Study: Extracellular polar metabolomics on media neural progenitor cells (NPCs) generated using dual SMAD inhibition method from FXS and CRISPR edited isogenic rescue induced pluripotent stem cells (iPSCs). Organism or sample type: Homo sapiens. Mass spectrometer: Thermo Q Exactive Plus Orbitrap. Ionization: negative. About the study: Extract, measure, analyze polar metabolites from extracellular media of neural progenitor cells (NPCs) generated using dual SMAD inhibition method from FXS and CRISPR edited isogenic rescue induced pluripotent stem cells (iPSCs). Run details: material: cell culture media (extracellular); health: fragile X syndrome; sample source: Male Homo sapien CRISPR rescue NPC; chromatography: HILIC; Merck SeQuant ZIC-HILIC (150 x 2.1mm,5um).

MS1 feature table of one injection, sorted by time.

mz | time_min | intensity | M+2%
187.081 | 0.73 | 6.2e4 | -
84.044 | 0.73 | 5.7e4 | -
201.089 | 0.76 | 9.1e4 | -
84.019 | 0.76 | 8.5e4 | -
119.043 | 0.76 | 8.4e4 | -
189.089 | 0.76 | 8.4e4 | -
94.982 | 0.76 | 6.1e4 | -
174.030 | 0.76 | 6.1e4 | -
157.086 | 0.78 | 6.3e4 | -
134.972 | 0.81 | 8.3e4 | -
148.039 | 0.81 | 7.2e4 | -
155.035 | 0.83 | 1.3e5 | -
121.059 | 0.83 | 8.1e4 | -
174.041 | 0.83 | 7.3e4 | -
144.019 | 0.83 | 7.0e4 | -
154.061 | 0.83 | 6.5e4 | -
206.068 | 0.83 | 6.0e4 | -
217.073 | 0.85 | 1.1e5 | -
215.093 | 0.85 | 1.0e5 | -
218.104 | 0.85 | 9.5e4 | -
187.073 | 0.85 | 9.0e4 | -
215.068 | 0.85 | 8.4e4 | -
219.088 | 0.85 | 7.7e4 | -
160.070 | 0.85 | 6.6e4 | -
122.054 | 0.85 | 6.6e4 | -
220.083 | 0.85 | 5.8e4 | -
215.057 | 0.85 | 5.7e4 | -
182.963 | 0.88 | 6.0e4 | -
84.027 | 0.90 | 8.6e4 | -
123.030 | 0.90 | 7.5e4 | -
164.034 | 0.90 | 7.0e4 | -
131.034 | 0.93 | 5.3e5 | -
138.055 | 0.93 | 6.1e4 | -
94.976 | 0.97 | 6.8e4 | -
115.014 | 0.97 | 6.0e4 | -
127.039 | 1.00 | 7.2e4 | -
170.081 | 1.00 | 6.1e4 | -
215.093 | 1.02 | 6.5e4 | -
103.998 | 1.02 | 6.5e4 | -
139.039 | 1.02 | 6.4e4 | -
